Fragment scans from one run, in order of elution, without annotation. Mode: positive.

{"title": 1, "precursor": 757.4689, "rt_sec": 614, "peaks": {"148.0051": 63,"206.8963": 22,"216.9274": 29,"476.2723": 63,"486.2692": 88,"504.2794": 42,"757.4716": 999}}

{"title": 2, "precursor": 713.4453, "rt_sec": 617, "peaks": {"80.9496": 14,"147.1194": 18,"149.1331": 17,"158.0802": 14,"161.1287": 13,"201.1647": 30,"215.1777": 22,"229.1583": 26,"243.1696": 20,"264.1585": 15,"318.2076": 16,"321.2564": 46,"339.2688": 105,"340.2723": 14,"355.0683": 17,"414.2987": 260,"415.3051": 67,"416.3138": 15,"674.4904": 19,"710.5366": 56,"711.5452": 47,"713.4443": 999}}

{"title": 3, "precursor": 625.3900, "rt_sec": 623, "peaks": {"331.9573": 18,"351.9594": 15,"393.9693": 20,"413.9822": 23,"415.9783": 15,"455.9864": 33,"457.9851": 11,"475.9926": 34,"477.9892": 57,"540.0057": 127,"541.0106": 28,"558.0190": 55,"622.0286": 999,"623.0319": 265,"625.3921": 413}}

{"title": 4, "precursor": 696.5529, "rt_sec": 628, "peaks": {"76.0410": 63,"121.1026": 70,"147.1174": 76,"158.0779": 67,"158.9642": 70,"159.1239": 81,"161.1353": 66,"177.1273": 65,"177.1658": 70,"213.1654": 70,"226.9507": 70,"227.1795": 93,"241.1687": 70,"323.2754": 290,"324.2776": 82,"341.2829": 490,"342.2883": 162,"416.3159": 999,"417.3195": 466,"419.2509": 151,"645.3707": 76,"693.5374": 72}}

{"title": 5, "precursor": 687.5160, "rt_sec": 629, "peaks": {"216.9227": 44,"405.2610": 33,"667.4455": 49,"685.4258": 155,"687.5180": 999}}

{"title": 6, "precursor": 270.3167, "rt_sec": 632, "peaks": {"106.0873": 51,"158.1927": 78,"186.2227": 419,"187.2259": 59,"254.2460": 149,"270.3152": 999}}

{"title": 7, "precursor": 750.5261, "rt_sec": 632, "peaks": {"216.9209": 60,"277.2157": 56,"669.4245": 79,"670.4218": 84,"691.5533": 47,"713.4683": 40,"750.5233": 999}}

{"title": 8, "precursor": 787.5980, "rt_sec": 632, "peaks": {"148.0069": 92,"175.0359": 41,"187.0374": 999,"188.0383": 59,"205.0450": 37,"359.0352": 43,"486.2636": 114,"504.2757": 70,"623.4946": 45,"623.5569": 66,"624.5577": 98,"785.1703": 55,"785.5845": 39,"787.5994": 651}}

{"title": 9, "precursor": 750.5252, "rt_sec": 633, "peaks": {"80.9490": 38,"226.9549": 37,"233.1917": 75,"669.4217": 63,"701.5223": 53,"713.4489": 39,"750.5260": 999}}

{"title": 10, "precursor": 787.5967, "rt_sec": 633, "peaks": {"148.0073": 86,"175.0376": 64,"187.0384": 999,"188.0406": 133,"205.0459": 66,"226.9574": 57,"315.1967": 44,"355.0682": 46,"486.2668": 194,"487.2770": 48,"623.5527": 153,"624.5620": 47,"784.5878": 54,"785.5731": 96,"787.5971": 596}}

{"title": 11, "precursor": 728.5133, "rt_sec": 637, "peaks": {"90.9771": 63,"216.9212": 166,"226.9536": 78,"233.1885": 106,"625.3881": 59,"669.4109": 142,"685.4473": 83,"725.5997": 61,"726.6091": 60,"728.5134": 999}}

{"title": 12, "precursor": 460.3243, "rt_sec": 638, "peaks": {"82.9471": 24,"90.9795": 34,"168.0239": 24,"184.8920": 26,"194.0274": 175,"195.0378": 75,"196.0400": 27,"405.2621": 21,"457.3436": 31,"460.3253": 999}}

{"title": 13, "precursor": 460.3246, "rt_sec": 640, "peaks": {"90.9777": 19,"158.9662": 69,"194.0307": 77,"195.0370": 30,"460.3250": 999}}

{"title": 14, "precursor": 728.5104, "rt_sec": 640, "peaks": {"216.9232": 65,"226.9502": 55,"625.3904": 78,"669.4240": 111,"670.4138": 90,"685.4319": 101,"686.4214": 90,"725.6057": 52,"728.5131": 999}}

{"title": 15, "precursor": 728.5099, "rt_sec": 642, "peaks": {"226.9500": 61,"233.1914": 53,"277.2226": 52,"669.4190": 64,"685.4354": 97,"686.4474": 56,"728.5127": 999}}

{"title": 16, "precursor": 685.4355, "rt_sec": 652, "peaks": {"685.4355": 999}}

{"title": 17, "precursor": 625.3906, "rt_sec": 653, "peaks": {"245.9401": 14,"287.9461": 13,"329.9609": 11,"331.9550": 11,"351.9639": 16,"393.9719": 33,"413.9757": 23,"415.9715": 23,"455.9930": 32,"475.9923": 25,"477.9890": 43,"540.0055": 115,"541.0089": 30,"558.0178": 36,"559.0244": 12,"622.0288": 999,"623.0322": 243,"625.3920": 986}}

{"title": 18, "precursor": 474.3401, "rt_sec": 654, "peaks": {"80.9495": 5,"82.9473": 7,"208.0437": 142,"209.0506": 73,"210.0415": 9,"471.3347": 8,"472.3286": 6,"474.3408": 999}}

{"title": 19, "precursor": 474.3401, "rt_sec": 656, "peaks": {"208.0439": 149,"209.0495": 83,"210.0543": 13,"211.0481": 6,"474.3406": 999}}

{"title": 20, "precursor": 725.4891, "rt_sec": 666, "peaks": {"216.9233": 58,"226.9508": 91,"669.4238": 78,"685.4323": 330,"686.4368": 185,"687.4467": 70,"722.9951": 85,"725.4965": 999}}

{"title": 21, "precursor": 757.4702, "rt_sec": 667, "peaks": {"216.9208": 31,"757.4729": 999}}

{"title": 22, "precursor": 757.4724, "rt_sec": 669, "peaks": {"158.9644": 41,"226.9507": 27,"687.5257": 27,"757.4682": 999}}

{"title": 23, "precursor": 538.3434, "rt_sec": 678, "peaks": {"171.0649": 13,"281.2965": 165,"282.2807": 999,"283.2833": 205,"284.2871": 21,"299.3059": 225,"300.3102": 57,"538.3428": 355}}

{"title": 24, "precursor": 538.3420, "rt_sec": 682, "peaks": {"281.2958": 165,"282.2802": 999,"283.2829": 211,"284.2845": 21,"287.1484": 13,"299.3066": 202,"300.3112": 47,"538.3433": 358}}

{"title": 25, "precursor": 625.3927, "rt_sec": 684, "peaks": {"269.9335": 12,"331.9545": 12,"351.9587": 8,"355.0731": 9,"393.9707": 23,"413.9767": 8,"415.9723": 10,"455.9846": 18,"457.9903": 6,"475.9898": 15,"477.9947": 20,"478.9846": 8,"539.9632": 7,"540.0076": 90,"541.0047": 14,"558.0190": 29,"559.5158": 12,"622.0282": 630,"623.0314": 140,"623.3784": 9,"625.3913": 999}}

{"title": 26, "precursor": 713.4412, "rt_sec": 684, "peaks": {"158.9622": 26,"226.9556": 19,"559.5108": 17,"713.4459": 999}}

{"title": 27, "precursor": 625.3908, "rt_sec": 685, "peaks": {"158.9630": 11,"226.9508": 9,"331.9548": 17,"351.9571": 10,"352.9417": 8,"371.9690": 9,"393.9725": 26,"413.9796": 21,"415.9726": 14,"455.9839": 19,"457.9895": 11,"475.9907": 25,"477.9899": 38,"478.9897": 22,"540.0071": 85,"541.0135": 12,"558.0133": 22,"559.0125": 8,"621.9216": 8,"622.0283": 764,"623.0309": 179,"625.3918": 999}}

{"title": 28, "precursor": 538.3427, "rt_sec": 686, "peaks": {"80.9511": 15,"90.9777": 22,"155.0682": 19,"281.2957": 151,"282.2799": 999,"283.2836": 224,"284.2812": 17,"287.1472": 16,"299.3056": 219,"300.3067": 47,"499.2745": 25,"538.3438": 800}}

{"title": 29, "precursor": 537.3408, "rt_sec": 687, "peaks": {"156.0781": 8,"199.0927": 8,"203.0638": 6,"281.2950": 64,"282.2803": 391,"283.2831": 70,"284.2852": 10,"299.3070": 93,"300.3127": 10,"535.3170": 6,"537.3395": 999}}

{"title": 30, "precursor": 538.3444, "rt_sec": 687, "peaks": {"171.0669": 28,"199.0971": 17,"256.2623": 17,"281.2959": 246,"282.2798": 974,"283.2855": 210,"284.2907": 30,"299.3072": 209,"300.3067": 45,"519.5186": 20,"538.3441": 999}}

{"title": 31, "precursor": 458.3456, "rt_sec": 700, "peaks": {"90.9782": 128,"123.1060": 35,"158.9647": 64,"456.2734": 30,"456.7629": 31,"458.3472": 999}}

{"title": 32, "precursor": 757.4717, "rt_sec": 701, "peaks": {"625.3853": 33,"757.4686": 999}}

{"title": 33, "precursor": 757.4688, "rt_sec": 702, "peaks": {"581.3623": 38,"757.4688": 999}}

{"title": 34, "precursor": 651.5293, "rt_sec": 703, "peaks": {"226.9508": 70,"287.1969": 697,"288.2013": 92,"409.2922": 47,"581.3679": 89,"582.3803": 46,"651.5303": 999}}

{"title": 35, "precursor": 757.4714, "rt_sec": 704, "peaks": {"132.9896": 33,"216.9221": 45,"218.9251": 39,"226.9506": 55,"757.4698": 999}}

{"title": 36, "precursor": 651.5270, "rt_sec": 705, "peaks": {"226.9534": 38,"287.1959": 791,"288.1990": 49,"409.3001": 88,"581.3595": 51,"582.3670": 58,"651.5283": 999}}

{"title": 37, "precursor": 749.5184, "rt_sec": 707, "peaks": {"165.0910": 43,"226.9524": 51,"277.2202": 48,"581.3578": 60,"625.4015": 56,"669.4321": 128,"670.4174": 52,"746.5809": 47,"749.5195": 999}}

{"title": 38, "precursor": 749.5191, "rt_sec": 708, "peaks": {"226.9515": 57,"233.1898": 47,"581.3811": 57,"669.4089": 83,"747.5603": 44,"749.5183": 999}}

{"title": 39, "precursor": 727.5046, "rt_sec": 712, "peaks": {"158.9650": 72,"226.9548": 116,"254.2119": 46,"277.2157": 48,"581.3616": 79,"669.4113": 54,"685.4344": 198,"686.4411": 67,"725.2427": 65,"727.5042": 999}}

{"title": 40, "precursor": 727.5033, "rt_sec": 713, "peaks": {"90.9771": 108,"158.9628": 89,"226.9527": 136,"301.2137": 92,"581.3704": 64,"685.4388": 208,"686.4417": 104,"687.4467": 60,"727.5057": 999}}

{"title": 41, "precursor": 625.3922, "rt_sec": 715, "peaks": {"245.9390": 9,"287.1998": 15,"289.9479": 9,"291.9349": 10,"311.9472": 10,"331.9536": 11,"353.9613": 7,"355.0761": 8,"393.9707": 27,"413.9756": 16,"415.9784": 12,"455.9936": 14,"475.9891": 21,"477.9866": 24,"478.9821": 13,"540.0077": 64,"541.0104": 14,"558.0171": 21,"559.0192": 10,"622.0275": 642,"623.0313": 163,"625.3917": 999}}

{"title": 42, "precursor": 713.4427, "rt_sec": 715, "peaks": {"226.9557": 37,"713.4434": 999}}

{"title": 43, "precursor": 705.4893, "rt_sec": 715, "peaks": {"226.9523": 125,"301.2187": 68,"355.0703": 70,"360.0311": 54,"581.3612": 54,"625.3929": 119,"702.9847": 52,"705.4913": 999}}

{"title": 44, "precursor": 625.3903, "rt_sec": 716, "peaks": {"158.9654": 9,"226.9513": 8,"269.9348": 13,"287.9546": 11,"331.9555": 22,"333.9491": 11,"393.9739": 15,"395.9632": 8,"413.9749": 15,"415.9721": 15,"455.9843": 13,"456.9864": 11,"457.9839": 10,"475.9889": 16,"477.9886": 38,"540.0046": 102,"541.0008": 11,"542.0085": 9,"558.0187": 26,"622.0287": 785,"623.0338": 211,"625.3923": 999}}

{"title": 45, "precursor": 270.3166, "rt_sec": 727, "peaks": {"147.1058": 55,"186.2218": 361,"198.1254": 75,"230.1407": 96,"270.3148": 999}}

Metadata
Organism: Homo sapiens
Acquired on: maXis
Study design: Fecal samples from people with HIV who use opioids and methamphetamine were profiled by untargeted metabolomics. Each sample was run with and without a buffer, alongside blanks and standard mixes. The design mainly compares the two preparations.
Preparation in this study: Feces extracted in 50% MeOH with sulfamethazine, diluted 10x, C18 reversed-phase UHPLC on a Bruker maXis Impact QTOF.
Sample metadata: material: feces; clinical group: HIV infection with opioid and methamphetamine addiction; extract: 50% methanol; method: C18 RP-UHPLC, Bruker maXis Impact; treatment: with buffer
Title: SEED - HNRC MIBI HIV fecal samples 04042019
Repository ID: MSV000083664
